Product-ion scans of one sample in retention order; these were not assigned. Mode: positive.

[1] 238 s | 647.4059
moz:215.1273, h:100
moz:647.4013, h:30
moz:303.1786, h:24
moz:259.1574, h:17
moz:629.3724, h:14
moz:197.1182, h:12
moz:89.0605, h:11
moz:133.0867, h:10
moz:216.1304, h:7
moz:347.2081, h:7
moz:611.3619, h:6
moz:435.2525, h:5
moz:612.3612, h:5
moz:309.1913, h:4
moz:241.1459, h:4
moz:630.3735, h:4
moz:189.1148, h:3
moz:260.1599, h:3
moz:485.1898, h:3
moz:243.1548, h:2
moz:188.1009, h:2
moz:590.2830, h:2

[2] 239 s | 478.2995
moz:478.3003, h:100
moz:380.3313, h:93
moz:398.3435, h:44
moz:381.3362, h:27
moz:399.3442, h:14
moz:476.7395, h:9
moz:89.0584, h:8
moz:133.0861, h:8
moz:177.1146, h:7
moz:441.1703, h:4
moz:382.3188, h:4
moz:221.1286, h:4
moz:382.0788, h:3
moz:454.9711, h:3
moz:138.0319, h:3
moz:380.2769, h:3
moz:117.0688, h:3
moz:210.1123, h:3
moz:188.0769, h:3
moz:213.1424, h:3
moz:459.2433, h:3
moz:466.7562, h:3

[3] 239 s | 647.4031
moz:215.1272, h:100
moz:647.4078, h:19
moz:216.1326, h:17
moz:629.3744, h:17
moz:611.3712, h:10
moz:347.2035, h:9
moz:177.1108, h:8
moz:133.0891, h:8
moz:197.1168, h:8
moz:303.1810, h:8
moz:259.1530, h:7
moz:157.0911, h:4
moz:330.7105, h:4
moz:468.2971, h:4
moz:351.1233, h:4
moz:529.3438, h:4
moz:523.2974, h:3
moz:644.0443, h:3
moz:242.0802, h:3
moz:89.0593, h:3
moz:164.0733, h:3
moz:366.0359, h:3

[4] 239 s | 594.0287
moz:133.0840, h:100
moz:89.0600, h:68
moz:177.1138, h:48
moz:591.3329, h:29
moz:80.0543, h:26
moz:221.1375, h:24
moz:199.1237, h:22
moz:343.1594, h:21
moz:243.1551, h:19
moz:168.1085, h:18
moz:124.0783, h:17
moz:592.3017, h:17
moz:232.1295, h:17
moz:293.1847, h:16
moz:254.1493, h:15
moz:144.0775, h:14
moz:457.1115, h:14
moz:287.1718, h:14
moz:326.2346, h:13
moz:295.6876, h:12
moz:210.1132, h:12
moz:592.2656, h:12

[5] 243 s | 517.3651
moz:517.3672, h:100
moz:89.0583, h:28
moz:166.0932, h:18
moz:133.0867, h:15
moz:199.1219, h:12
moz:147.1138, h:12
moz:177.1128, h:9
moz:168.1068, h:9
moz:129.0865, h:9
moz:144.0866, h:8
moz:221.1388, h:8
moz:155.0984, h:8
moz:318.1023, h:8
moz:175.1457, h:8
moz:226.0822, h:7
moz:109.1068, h:7
moz:471.6845, h:7
moz:185.1284, h:6
moz:277.2060, h:6
moz:159.1198, h:6
moz:112.9915, h:6
moz:225.1118, h:6

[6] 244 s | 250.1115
moz:250.1129, h:100
moz:182.0503, h:74
moz:84.0793, h:8
moz:181.9901, h:7
moz:183.0557, h:7
moz:185.9306, h:6
moz:220.0541, h:6
moz:165.0154, h:5
moz:183.0317, h:5
moz:194.0442, h:5
moz:79.0192, h:4
moz:134.0490, h:4
moz:225.1245, h:4
moz:136.0607, h:4
moz:193.0912, h:3

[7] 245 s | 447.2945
moz:447.2901, h:100
moz:428.3137, h:72
moz:429.3186, h:17
moz:430.3312, h:11
moz:445.2108, h:6
moz:100.0730, h:5
moz:271.2092, h:5
moz:431.3431, h:5
moz:404.2888, h:4
moz:294.1805, h:4
moz:411.2733, h:4
moz:131.0835, h:4
moz:229.1480, h:4
moz:241.1183, h:4
moz:389.0854, h:4
moz:283.2400, h:4
moz:353.1012, h:4
moz:313.3294, h:3
moz:118.0913, h:3
moz:123.1079, h:3
moz:219.1307, h:3
moz:368.0254, h:3

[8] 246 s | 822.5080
moz:822.5085, h:100
moz:215.1284, h:68
moz:259.1507, h:23
moz:303.1745, h:21
moz:89.0598, h:17
moz:177.1118, h:15
moz:819.4241, h:10
moz:133.0806, h:9
moz:818.4391, h:9
moz:79.0550, h:9
moz:216.1274, h:8
moz:272.0800, h:8
moz:287.1984, h:8
moz:350.0246, h:8
moz:308.0476, h:8
moz:459.2026, h:8
moz:161.0957, h:7
moz:260.1555, h:7
moz:97.0956, h:7
moz:819.9408, h:7
moz:417.2064, h:7
moz:382.2052, h:6

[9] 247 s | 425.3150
moz:117.0900, h:100
moz:175.1317, h:74
moz:423.1929, h:48
moz:215.1258, h:45
moz:163.1128, h:41
moz:121.0790, h:38
moz:365.1472, h:34
moz:121.9807, h:33
moz:405.1858, h:32
moz:283.1557, h:30
moz:423.2621, h:26
moz:143.0737, h:24
moz:300.1215, h:22
moz:140.0328, h:22
moz:204.7714, h:22
moz:223.1305, h:22
moz:252.0678, h:21
moz:133.0882, h:20
moz:329.1933, h:20
moz:353.6712, h:20
moz:396.1403, h:20
moz:164.0717, h:19

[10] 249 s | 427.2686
moz:427.2664, h:100
moz:425.1752, h:36
moz:305.1341, h:11
moz:306.1320, h:7
moz:365.1583, h:6
moz:163.1152, h:6
moz:425.2188, h:6
moz:366.1528, h:6
moz:221.1130, h:5
moz:410.1854, h:5
moz:210.1285, h:5
moz:197.1352, h:5
moz:216.0521, h:5
moz:285.1816, h:5
moz:344.1736, h:5
moz:195.0898, h:4
moz:338.2450, h:4
moz:408.2506, h:4
moz:121.0733, h:4
moz:219.0780, h:4
moz:215.1227, h:4
moz:289.1035, h:4

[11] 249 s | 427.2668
moz:427.2648, h:100
moz:425.1785, h:32
moz:365.1508, h:8
moz:425.2429, h:5
moz:121.1009, h:4
moz:425.2954, h:4
moz:283.1616, h:4
moz:396.0877, h:4
moz:337.2354, h:4
moz:191.0957, h:3
moz:306.0331, h:3
moz:177.1098, h:3
moz:144.0768, h:3
moz:226.0489, h:3
moz:103.0732, h:3
moz:290.0971, h:3
moz:310.2813, h:3
moz:365.1911, h:3
moz:410.2220, h:3
moz:281.1661, h:3
moz:284.1227, h:3
moz:306.1517, h:3

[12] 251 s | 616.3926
moz:229.1414, h:100
moz:616.3929, h:81
moz:317.1962, h:37
moz:599.3647, h:30
moz:243.9445, h:28
moz:273.1707, h:27
moz:133.0853, h:24
moz:199.1257, h:24
moz:245.9364, h:21
moz:246.9206, h:20
moz:248.9160, h:18
moz:267.9382, h:17
moz:224.1377, h:17
moz:415.9661, h:16
moz:572.5826, h:16
moz:581.3469, h:16
moz:287.9526, h:16
moz:393.9709, h:15
moz:247.9295, h:15
moz:89.0611, h:14
moz:477.9922, h:14
moz:609.2772, h:14

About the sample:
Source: Homo sapiens
Instrument: maXis
Study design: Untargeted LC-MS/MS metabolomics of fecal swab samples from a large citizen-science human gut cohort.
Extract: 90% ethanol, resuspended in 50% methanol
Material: feces
Clinical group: unhealthy (not otherwise specified)
Data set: AmericanGut3K dataset
MassIVE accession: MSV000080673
